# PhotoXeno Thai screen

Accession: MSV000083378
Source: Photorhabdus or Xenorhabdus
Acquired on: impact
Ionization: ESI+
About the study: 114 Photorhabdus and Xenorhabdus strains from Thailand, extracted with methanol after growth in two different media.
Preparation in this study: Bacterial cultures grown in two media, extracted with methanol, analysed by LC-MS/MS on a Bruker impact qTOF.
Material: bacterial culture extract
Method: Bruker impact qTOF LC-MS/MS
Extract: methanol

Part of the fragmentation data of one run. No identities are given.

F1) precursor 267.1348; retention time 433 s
256.037/100
228.042/30
200.047/19
115.054/9
224.085/8
225.090/7
239.034/6
257.040/6
147.044/6
211.038/6
186.033/6
207.080/6
120.079/5
144.057/5
241.049/5
97.968/5
238.026/4
201.053/4
226.095/4
181.064/4
116.058/4
155.049/4
172.052/4
199.077/4
171.044/3
191.083/3
165.069/3
227.037/3

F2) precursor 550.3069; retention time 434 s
200.164/100
170.081/31
140.143/23
188.092/18
128.069/17
201.167/9
144.101/6
171.084/4
363.228/3
110.059/3
303.207/3
111.043/3
189.096/3
146.080/2
129.073/2
141.145/2
407.174/1
550.312/1
100.076/1
102.055/1

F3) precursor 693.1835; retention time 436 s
342.116/100
220.097/88
308.091/79
311.151/75
296.128/38
309.136/36
179.048/32
310.142/21
343.118/17
233.059/16
219.089/16
312.155/15
162.022/15
283.119/14
324.106/13
339.055/12
221.100/12
130.049/12
309.094/11
210.013/10
177.033/9
297.132/9
308.126/9
265.031/8
231.043/7
340.063/7
145.061/6
211.020/6

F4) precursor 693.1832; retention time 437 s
342.116/100
308.091/87
311.152/80
220.096/70
179.048/35
296.128/28
309.135/24
310.144/20
343.119/18
324.105/14
233.059/13
339.056/13
312.155/13
308.126/10
162.021/10
219.090/9
297.133/9
340.063/9
309.095/9
283.121/8
130.049/8
221.100/8
210.012/8
177.033/8
207.090/6
231.043/6
265.031/6
211.020/6

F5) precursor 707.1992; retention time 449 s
324.160/100
356.132/29
325.163/21
220.097/10
340.065/7
357.135/7
233.104/6
265.031/5
283.120/3
326.207/3
326.165/3
211.019/3
264.102/3
130.049/3
296.129/3
177.034/2
306.151/2
295.120/2
308.092/2
358.128/2
231.042/2
297.135/2
338.122/2
281.104/2
707.204/2
229.155/2
179.050/1
322.142/1

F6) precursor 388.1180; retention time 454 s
385.121/100
386.123/41
147.026/38
341.132/30
228.048/26
250.086/21
136.973/21
149.023/11
220.043/11
368.097/11
342.135/10
296.111/10
324.105/8
339.113/6
322.091/6
148.028/5
131.084/5
369.102/5
326.109/5
115.053/5
367.111/5
230.962/5
280.080/5
236.106/4
229.052/4
323.095/4
131.049/4
340.108/4

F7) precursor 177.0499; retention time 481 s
149.023/100
121.029/57
101.002/22
105.143/16
128.060/14
150.027/11
122.084/10
120.079/9
110.069/6
120.954/6
126.979/6
141.069/6
115.054/5
117.068/5
111.043/5
116.010/5
122.036/5
101.948/4
106.996/4
100.075/4
106.064/4
124.005/3
103.003/3
107.061/3
132.078/3
148.113/3
124.110/3
143.071/3

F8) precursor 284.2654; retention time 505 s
192.093/100
220.088/94
191.085/66
203.085/30
202.078/23
221.092/22
193.097/22
205.100/17
204.092/16
219.080/9
105.032/7
235.112/7
189.070/6
190.077/6
214.217/5
142.040/5
115.053/4
165.068/4
128.061/3
231.081/3
127.054/3
145.066/3
131.048/3
95.085/3
178.078/2
103.075/2
155.063/2
179.084/2

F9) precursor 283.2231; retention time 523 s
220.088/100
192.093/83
191.086/61
203.085/25
202.078/25
204.092/20
221.092/19
205.100/15
193.096/14
219.081/10
115.053/9
190.079/7
155.061/6
107.048/5
235.111/5
142.040/5
105.032/4
189.070/4
165.071/4
206.104/4
178.079/4
231.082/3
131.048/3
236.115/3
127.054/2
144.057/2
263.105/2
194.101/2

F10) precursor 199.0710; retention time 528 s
152.062/100
153.068/93
165.071/66
154.074/47
98.058/35
199.074/30
197.062/26
115.053/26
197.129/25
181.063/24
127.053/22
128.061/21
141.079/16
108.017/16
169.133/16
150.047/14
166.076/14
97.987/13
178.072/13
141.139/13
164.987/12
169.066/12
116.986/11
131.031/11
151.056/11
177.068/11
95.050/11
118.037/11

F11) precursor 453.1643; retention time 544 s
453.166/100
119.084/37
409.381/15
112.085/14
175.032/13
220.087/11
167.109/10
234.995/10
142.976/9
245.123/9
261.069/9
125.025/8
146.060/8
216.894/8
250.076/8
277.072/8
283.224/8
373.184/8
406.311/8
118.061/8
133.109/8
309.098/8
317.084/8
397.417/8
294.276/8
321.156/8
212.078/7
230.120/7

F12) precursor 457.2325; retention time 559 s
417.201/100
297.242/18
195.002/11
418.205/9
399.193/7
176.991/7
298.246/7
120.965/5
442.238/4
455.144/4
400.191/4
202.020/3
239.115/3
313.665/3
312.261/3
319.226/3
102.052/3
283.227/3
128.119/3
129.102/3
156.100/2
262.972/2
337.239/2
427.016/2
125.000/2
175.030/2
454.368/2
97.101/2

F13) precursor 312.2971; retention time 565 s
242.247/100
136.973/33
296.295/26
136.930/25
295.276/24
100.075/17
103.006/15
154.094/14
237.192/13
95.095/13
154.983/13
209.114/12
221.088/12
297.295/11
189.031/11
96.083/10
225.058/10
107.084/10
142.042/10
158.887/10
98.973/10
109.099/10
105.070/9
143.867/9
216.957/9
242.273/9
95.059/9
97.063/9

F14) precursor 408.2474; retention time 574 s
136.929/100
377.087/62
403.158/57
175.032/48
192.955/41
354.019/38
229.211/36
343.905/36
214.990/35
220.917/34
249.136/34
277.919/34
392.112/34
220.086/32
197.062/29
267.199/28
296.165/28
323.163/28
118.921/27
160.024/27
182.954/27
193.093/27
242.069/27
118.086/26
136.972/26
166.053/26
215.141/26
276.105/26

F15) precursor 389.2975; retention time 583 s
282.278/100
149.024/89
328.285/71
104.035/35
220.086/27
252.265/27
136.973/25
136.928/23
264.271/23
282.303/23
110.056/19
150.026/19
310.274/19
107.084/17
144.082/16
136.028/16
316.128/16
121.065/15
95.085/15
173.105/15
97.066/14
106.036/14
224.110/14
283.284/14
167.035/13
339.189/13
135.115/12
227.012/12

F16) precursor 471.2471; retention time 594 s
431.218/100
311.258/24
413.204/20
297.241/17
432.219/16
299.257/10
195.004/10
145.997/10
271.984/9
312.262/8
98.982/5
215.954/5
447.184/5
298.244/4
120.964/4
269.977/4
142.085/4
176.993/4
351.253/4
300.264/3
137.132/3
217.957/3
270.984/3
362.934/3
431.299/3
164.006/3
213.957/2
242.178/2

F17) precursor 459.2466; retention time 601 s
419.217/100
299.258/35
420.219/22
285.241/14
401.206/13
120.965/10
195.003/8
300.260/7
95.084/4
145.996/4
339.253/3
109.100/3
164.008/3
286.245/3
98.983/3
417.171/3
155.011/2
173.022/2
136.929/2
402.210/2
176.993/2
419.311/2
290.941/2
97.100/2
124.084/1
151.158/1
229.215/1
299.331/1

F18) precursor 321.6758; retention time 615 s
95.084/100
121.101/34
97.104/31
105.070/23
107.083/20
291.684/20
251.237/14
296.180/14
136.928/14
197.112/13
125.095/12
212.979/12
137.135/11
105.046/11
112.024/11
144.079/11
219.107/11
119.059/11
125.131/11
160.057/11
250.087/11
255.105/11
238.031/10
248.149/10
307.220/10
169.084/10
273.006/10
306.184/10

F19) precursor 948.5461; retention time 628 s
466.293/100
325.273/82
467.296/24
326.277/18
488.274/17
448.282/16
311.258/11
294.279/7
299.258/6
449.282/6
445.234/6
216.063/5
405.242/5
489.277/4
468.297/4
155.010/4
327.280/3
295.280/3
251.240/2
427.217/2
198.051/2
300.263/2
466.356/2
447.245/2
325.340/2
142.026/1
450.284/1
124.015/1

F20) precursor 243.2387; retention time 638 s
243.243/100
186.222/22
200.236/6
120.081/4
98.059/4
98.983/2
187.227/2
170.057/2
118.919/2
138.093/2
199.217/2
143.086/2
141.016/1
154.071/1
136.054/1
152.055/1
186.084/1
95.083/1
153.065/1
220.083/1
103.052/1
231.077/1
102.028/1
154.027/1
114.954/1
136.929/1
103.084/1
128.962/1

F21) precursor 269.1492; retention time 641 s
180.080/100
167.073/75
227.108/58
165.069/31
212.082/28
141.069/24
136.929/24
213.087/20
166.079/19
121.063/18
179.074/16
267.233/15
149.060/14
105.069/13
106.064/13
95.084/13
154.064/13
195.083/12
129.069/12
212.998/11
105.031/11
197.058/10
117.070/10
212.234/10
254.256/10
126.966/10
214.996/9
98.981/9

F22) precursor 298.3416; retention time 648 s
298.346/100
295.228/13
296.231/6
225.147/2
239.162/2
220.089/2
192.097/1
197.114/1
95.085/1
115.054/1
95.047/1
185.878/1
226.152/1
97.027/1
129.048/1
136.929/1
220.113/1
107.084/1
187.910/1
275.072/1
111.042/1
253.175/1
105.032/1
109.099/1
117.960/1
144.954/1
156.035/1
164.120/1

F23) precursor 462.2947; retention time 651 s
325.274/100
175.033/25
212.086/25
410.828/25
328.067/22
144.087/21
95.081/21
267.139/20
294.272/20
326.281/20
97.100/19
293.056/19
257.204/18
197.128/17
416.174/16
255.131/15
242.175/14
278.070/14
300.119/14
321.000/14
421.083/14
124.090/13
277.061/13
186.010/13
261.069/13
303.155/13
363.096/13
327.275/12

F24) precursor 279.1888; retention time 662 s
192.093/100
220.088/95
191.085/52
203.085/35
221.091/17
202.078/17
205.101/16
193.097/15
115.053/10
219.079/10
204.093/9
235.113/8
190.077/7
178.079/6
105.033/5
142.039/5
155.059/4
127.054/3
231.079/3
138.964/3
105.068/3
188.084/2
149.024/2
189.067/2
201.064/2
205.124/2
191.125/2
198.184/2

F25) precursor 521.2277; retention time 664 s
430.178/100
519.269/50
195.003/41
388.130/34
431.181/32
325.274/20
176.993/20
239.106/15
415.155/10
267.102/10
105.033/9
389.133/9
346.085/9
211.111/9
521.232/9
373.106/8
479.185/8
387.123/7
427.222/5
326.277/5
269.039/4
387.157/4
432.184/4
97.100/3
437.134/3
211.075/3
501.256/3
401.137/3

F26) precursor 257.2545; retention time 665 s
257.258/100
200.237/48
201.240/7
167.071/6
107.048/2
103.086/2
111.078/2
136.930/2
135.047/2
132.006/1
185.083/1
143.049/1
199.127/1
101.952/1
198.222/1
139.005/1
176.093/1
197.131/1
180.096/1
105.068/1
112.991/1
119.961/1
155.057/1
168.981/1
103.054/1
97.032/1
130.069/1
215.994/1

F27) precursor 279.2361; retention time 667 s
220.088/100
192.093/95
191.085/51
203.085/28
202.078/18
193.097/17
221.093/15
235.111/13
204.092/12
205.100/10
190.078/8
105.032/7
219.081/6
115.053/6
231.080/4
205.068/4
142.041/4
165.071/4
206.106/3
127.054/3
189.069/3
149.020/3
202.100/3
155.061/3
103.051/3
131.049/2
237.115/2
129.102/2

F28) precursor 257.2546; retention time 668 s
257.259/100
200.237/43
201.240/5
167.074/4
101.947/1
111.114/1
99.117/1
215.152/1
179.966/1
198.221/1
202.243/1
111.079/1
200.204/1
141.163/1
95.083/1
131.969/1
142.080/1
152.037/1
113.132/1
115.964/1
152.950/1
195.945/1
213.102/1
118.919/1
97.990/1
128.026/1

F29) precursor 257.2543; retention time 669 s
200.237/100
201.239/14
167.074/13
107.048/7
181.072/5
99.115/5
101.949/4
135.117/4
96.089/4
98.058/3
196.978/3
131.000/3
170.947/3
179.052/3
198.221/3
168.079/3
136.933/3
95.084/2
119.958/2
112.040/2
100.074/2
130.120/2
185.015/2
117.073/2
184.093/2
120.088/2
135.038/2
148.117/2

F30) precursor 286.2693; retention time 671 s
180.081/100
95.085/25
268.266/22
181.087/18
109.100/16
97.101/11
222.094/9
269.248/9
182.090/6
192.090/6
101.001/5
221.097/5
136.931/5
193.097/5
270.256/5
226.255/5
96.087/4
111.115/4
211.145/4
169.087/4
198.090/4
133.098/4
204.092/4
208.951/4
284.291/4
154.940/3
271.126/3
119.979/3

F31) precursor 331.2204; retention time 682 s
260.196/100
109.099/80
185.165/69
328.191/69
179.964/62
101.947/58
181.099/58
329.199/58
144.996/57
213.159/54
115.950/52
153.961/52
178.117/49
118.920/46
152.953/45
194.025/45
208.133/45
328.300/45
105.032/43
168.050/43
187.226/43
158.117/42
172.959/42
254.248/40
171.142/38
199.890/38
203.058/38
204.060/38

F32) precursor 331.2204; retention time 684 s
331.223/100
179.964/30
154.945/30
101.109/23
185.164/21
327.382/19
171.148/19
132.996/18
130.087/17
162.941/17
156.989/16
329.238/16
135.985/16
101.946/15
107.968/14
129.099/14
226.258/14
116.057/13
95.093/13
128.060/12
157.944/12
195.119/12
197.009/12
158.153/12
175.037/12
184.211/12
134.953/11
310.251/11

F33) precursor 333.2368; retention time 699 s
333.240/100
158.938/33
260.194/32
185.162/30
164.943/28
119.083/26
116.982/23
130.085/22
142.086/22
254.870/22
179.964/21
99.080/18
154.946/18
143.156/17
233.150/17
162.950/16
204.064/16
193.155/16
171.150/15
213.158/15
151.938/15
323.029/15
281.070/14
147.113/13
179.083/13
197.973/13
102.017/12
254.141/12

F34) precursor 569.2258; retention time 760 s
569.229/100
175.034/4
158.959/3
267.281/2
114.125/2
303.095/2
311.146/2
299.255/2
565.439/2
133.086/1
259.146/1
427.261/1
119.084/1
415.152/1
123.094/1
357.079/1
280.088/1
363.894/1
147.109/1
288.071/1
339.092/1
347.044/1
345.111/1
525.194/1
160.029/1
156.995/1
167.012/1
422.101/1

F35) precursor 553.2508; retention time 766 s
553.254/100
287.195/37
288.199/7
419.183/3
551.403/2
289.202/1
420.190/1
287.236/1
119.084/1
120.089/1
218.076/1
133.066/1
387.118/1

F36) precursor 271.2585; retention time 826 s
180.081/100
167.073/46
106.065/13
103.075/12
97.099/12
181.084/10
154.064/10
95.085/9
97.064/8
121.100/7
109.097/7
101.057/7
139.109/7
107.082/6
153.125/5
121.046/5
149.131/5
166.069/5
142.000/5
168.073/5
117.088/4
184.098/4
188.090/4
180.105/4
129.068/4
176.103/4
195.091/4
101.096/3

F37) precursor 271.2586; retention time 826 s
180.080/100
167.073/25
95.085/21
181.086/20
97.100/14
103.074/12
121.100/8
154.063/7
106.064/6
109.100/6
97.064/6
257.117/6
182.085/5
140.065/5
98.102/4
107.083/4
129.068/4
139.115/4
195.099/4
145.122/4
248.165/4
125.129/4
143.108/4
171.112/4
193.132/4
102.061/4
107.070/4
130.996/4

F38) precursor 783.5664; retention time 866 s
393.297/100
413.266/52
394.300/21
414.269/12
301.141/4
395.303/3
415.272/2

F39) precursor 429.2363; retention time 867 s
158.965/100
226.949/96
95.084/24
393.302/21
426.274/21
175.032/19
427.335/19
174.991/17
149.021/15
315.121/15
185.885/14
161.102/13
392.222/13
365.188/13
159.965/11
162.097/11
261.124/11
169.980/10
427.250/10
427.388/10
242.183/10
311.290/10
312.304/10
426.411/10
427.299/9
102.127/9
148.065/9
159.007/9

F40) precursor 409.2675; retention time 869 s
301.140/100
189.016/30
171.005/18
175.034/15
135.003/12
302.147/9
184.886/4
407.357/4
407.322/3
345.183/3
300.868/3
218.073/3
384.694/3
190.026/2
197.015/2
213.007/2
185.115/2
243.216/2
371.155/2
101.070/2
95.086/2
195.124/2
284.198/2
144.088/2
149.132/2
172.048/2
239.145/2
293.224/2
